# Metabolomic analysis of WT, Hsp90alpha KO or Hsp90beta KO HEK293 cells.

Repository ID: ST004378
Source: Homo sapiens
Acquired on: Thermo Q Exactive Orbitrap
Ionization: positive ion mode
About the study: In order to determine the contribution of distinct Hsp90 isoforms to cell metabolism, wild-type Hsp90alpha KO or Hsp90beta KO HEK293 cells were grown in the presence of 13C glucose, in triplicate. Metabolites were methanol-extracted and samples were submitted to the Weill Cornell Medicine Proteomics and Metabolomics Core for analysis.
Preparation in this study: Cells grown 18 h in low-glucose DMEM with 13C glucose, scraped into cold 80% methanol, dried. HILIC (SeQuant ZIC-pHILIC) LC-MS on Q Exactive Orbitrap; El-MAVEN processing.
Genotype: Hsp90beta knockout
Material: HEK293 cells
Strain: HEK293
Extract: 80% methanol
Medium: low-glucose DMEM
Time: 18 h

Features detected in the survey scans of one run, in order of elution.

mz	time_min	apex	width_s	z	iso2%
258.069	6.67	3.2e4	10	-	-
619.286	6.67	3.1e4	6	-	-
134.060	6.67	2.4e4	15	-	-
88.112	6.69	2.7e5	12	-	-
226.105	6.69	2.6e5	16	1	20
472.226	6.69	1.3e5	13	1	-
205.121	6.69	1.1e5	12	-	-
360.176	6.69	8.7e4	15	-	-
132.090	6.69	7.1e4	6	-	-
398.136	6.69	6.8e4	15	-	-
92.424	6.69	6.1e4	7	-	-
148.042	6.69	4.3e4	10	-	-
124.059	6.69	3.6e4	29	-	-
417.129	6.69	3.5e4	5	-	-
77.724	6.69	3.4e4	6	-	-
107.574	6.69	2.9e4	10	-	-
345.187	6.71	2.5e5	13	1	15
132.094	6.71	1.5e5	17	-	-
132.111	6.71	1.3e5	11	-	-
466.222	6.71	1.2e5	11	-	-
293.128	6.71	8.7e4	17	-	-
94.052	6.71	7.8e4	125	-	-
214.091	6.71	7.6e4	53	-	-
383.145	6.71	6.5e4	12	-	-
217.092	6.71	5.4e4	11	-	-
313.667	6.71	5.0e4	7	-	-
454.219	6.71	4.6e4	15	-	-
309.051	6.71	4.4e4	10	-	-
488.204	6.71	4.1e4	12	-	-
135.109	6.71	3.8e4	10	-	-
432.238	6.73	1.9e5	11	1	-
326.192	6.73	1.7e5	12	-	-
361.164	6.73	1.4e5	13	1	-
85.028	6.73	7.9e4	10	-	-
231.097	6.73	4.3e4	12	-	-
375.694	6.73	3.6e4	5	-	-
289.069	6.73	3.6e4	10	-	-
94.065	6.73	3.4e4	16	-	-
154.085	6.73	3.1e4	22	-	-
132.095	6.75	2.5e5	12	-	-
132.110	6.75	2.1e5	11	-	-
252.101	6.75	8.4e4	15	-	-
301.142	6.75	6.8e4	11	-	-
180.044	6.75	5.9e4	71	-	-
174.112	6.75	4.2e4	11	-	-
75.031	6.75	3.5e4	9	-	-
585.301	6.75	3.5e4	9	-	-
438.242	6.77	1.5e5	13	1	-
215.139	6.77	1.3e5	35	-	-
348.174	6.77	1.1e5	16	1	13
257.116	6.77	9.0e4	42	-	-
460.224	6.77	7.9e4	15	1	-
510.185	6.77	6.7e4	15	-	-
329.142	6.77	5.6e4	15	-	-
358.701	6.77	5.2e4	7	-	-
381.083	6.77	2.9e4	11	-	-
182.048	6.79	6.9e4	11	-	-
191.048	6.79	4.0e4	10	-	-
327.194	6.79	3.7e4	10	-	-
641.267	6.79	3.3e4	9	-	-
207.040	6.79	2.9e4	10	-	-
251.068	6.79	2.8e4	18	-	-
132.077	6.79	2.8e4	15	-	-
328.189	6.79	2.7e4	10	-	-
118.081	6.81	1.9e5	9	-	-
185.058	6.81	8.9e4	14	-	-
134.027	6.81	8.2e4	14	-	-
321.201	6.81	5.7e4	9	-	-
132.118	6.81	5.3e4	9	-	-
234.024	6.81	4.5e4	20	-	-
128.143	6.81	3.9e4	15	-	-
175.108	6.81	3.3e4	12	-	-
296.053	6.81	3.0e4	17	-	-
192.065	6.81	2.8e4	14	-	-
152.056	6.81	2.5e4	6	-	-
293.078	6.83	1.9e5	45	-	-
118.092	6.83	1.0e5	14	-	-
303.191	6.83	5.4e4	10	-	-
118.079	6.83	5.1e4	15	-	-
207.081	6.83	4.4e4	18	-	-
257.080	6.83	2.7e4	10	-	-
236.124	6.83	2.4e4	17	-	-
156.042	6.85	2.3e5	11	-	-
192.102	6.85	6.5e4	15	-	-
318.077	6.85	4.3e4	10	-	-
407.166	6.85	2.6e4	7	-	-
235.165	6.87	2.8e5	10	-	-
257.147	6.87	2.1e5	10	1	-
119.083	6.87	1.1e5	17	-	-
128.954	6.87	7.1e4	12	-	-
247.003	6.87	2.4e4	7	-	-
334.054	6.89	3.6e4	11	-	-
262.981	6.89	2.8e4	11	-	-
137.065	6.89	2.5e4	75	-	-
118.082	6.91	2.1e5	10	-	-
209.092	6.91	1.7e5	16	-	-
300.058	6.91	3.7e4	10	-	-
423.143	6.91	3.4e4	10	-	-
70.065	6.91	2.5e4	11	-	-
324.037	6.91	2.4e4	10	-	-
207.124	6.91	2.3e4	9	-	-
166.107	6.91	2.3e4	9	-	-
118.090	6.93	2.2e5	15	1	-
283.113	6.93	8.7e4	10	-	-
340.067	6.93	7.4e4	14	-	-
275.123	6.93	4.5e4	17	-	-
291.069	6.95	2.7e5	20	-	-
483.193	6.95	1.8e5	11	1	-
269.087	6.95	9.2e4	20	-	-
505.174	6.95	9.2e4	11	-	-
307.043	6.95	8.0e4	18	-	-
257.074	6.95	5.9e4	15	-	-
359.178	6.95	5.8e4	12	-	-
324.090	6.95	5.0e4	9	-	-
148.770	6.95	4.5e4	22	-	-
242.110	6.95	4.2e4	6	-	-
327.077	6.95	4.1e4	13	-	-
118.122	6.95	4.0e4	68	-	-
332.096	6.95	3.8e4	12	-	-
112.076	6.95	2.5e4	12	-	-
136.062	6.97	2.2e5	67	-	-
477.175	6.97	2.1e5	10	1	-
461.196	6.97	1.1e5	10	1	-
499.156	6.97	1.1e5	12	-	-
161.165	6.97	8.9e4	26	-	-
188.128	6.97	4.7e4	45	-	-
630.238	6.97	4.2e4	7	-	-
453.187	6.97	4.1e4	11	-	-
636.255	6.97	4.0e4	7	-	-
280.055	6.97	3.6e4	9	-	-
294.080	6.97	3.4e4	20	-	-
417.157	6.97	3.0e4	17	-	-
132.056	6.97	3.0e4	7	-	-
297.105	6.97	2.8e4	12	-	-
191.164	6.97	2.5e4	10	-	-
164.120	6.97	2.5e4	17	-	-
102.131	6.97	2.4e4	20	-	-
461.210	6.99	2.0e5	9	1	-
395.163	6.99	1.8e5	17	1	16
483.178	6.99	7.8e4	10	1	-
548.239	6.99	5.4e4	15	-	-
132.088	6.99	5.1e4	27	-	-
132.115	6.99	4.9e4	19	-	-
349.058	6.99	4.8e4	11	-	-
221.115	6.99	4.7e4	16	-	-
564.217	6.99	4.2e4	15	-	-
243.097	6.99	3.9e4	11	-	-
543.225	6.99	3.2e4	11	-	-
87.986	6.99	2.9e4	4	-	-
217.107	6.99	2.8e4	12	-	-
232.154	6.99	2.4e4	15	-	-
258.073	7.02	2.3e5	15	1	-
184.097	7.02	1.9e5	15	-	-
411.141	7.02	1.6e5	17	1	-
322.040	7.02	7.9e4	18	-	-
296.086	7.02	6.3e4	18	-	-
200.996	7.02	5.5e4	77	-	-
132.080	7.02	5.5e4	18	-	-
178.134	7.02	5.3e4	29	-	-
558.200	7.02	5.0e4	10	-	-
334.158	7.02	4.5e4	12	-	-
454.184	7.02	4.3e4	13	-	-
226.047	7.02	4.3e4	83	-	-
217.092	7.02	3.9e4	11	-	-
292.073	7.02	3.8e4	15	-	-
504.276	7.02	3.6e4	10	-	-
362.058	7.02	3.3e4	13	-	-
526.258	7.02	3.3e4	11	-	-
695.299	7.02	2.8e4	9	-	-
432.237	7.04	1.7e5	12	1	-
132.110	7.04	1.6e5	15	-	-
132.092	7.04	1.0e5	10	-	-
351.212	7.04	4.6e4	9	-	-
70.118	7.04	3.1e4	5	-	-
248.149	7.06	3.1e5	16	1	6
542.222	7.06	6.6e4	13	-	-
97.040	7.06	5.3e4	72	-	-
327.194	7.06	4.9e4	9	-	-
138.066	7.06	4.8e4	21	-	-
135.055	7.06	4.2e4	86	-	-
362.167	7.06	3.4e4	9	-	-
75.031	7.06	2.9e4	11	-	-
82.065	7.06	2.9e4	10	-	-
364.151	7.08	2.2e5	17	1	-
305.124	7.08	1.2e5	15	-	-
116.107	7.08	8.6e4	54	-	-
180.077	7.08	4.2e4	17	-	-
230.069	7.08	4.2e4	15	-	-
328.189	7.08	3.2e4	9	-	-
127.123	7.08	2.6e4	10	-	-
264.143	7.08	2.5e4	12	-	-
460.224	7.10	9.9e4	16	1	-
301.143	7.10	6.2e4	14	-	-
383.145	7.10	5.9e4	16	-	-
454.219	7.10	5.5e4	12	-	-
346.189	7.10	5.5e4	14	-	-
358.701	7.10	5.0e4	9	-	-
174.124	7.10	4.2e4	17	-	-
227.919	7.10	4.0e4	6	-	-
274.113	7.10	4.0e4	17	-	-
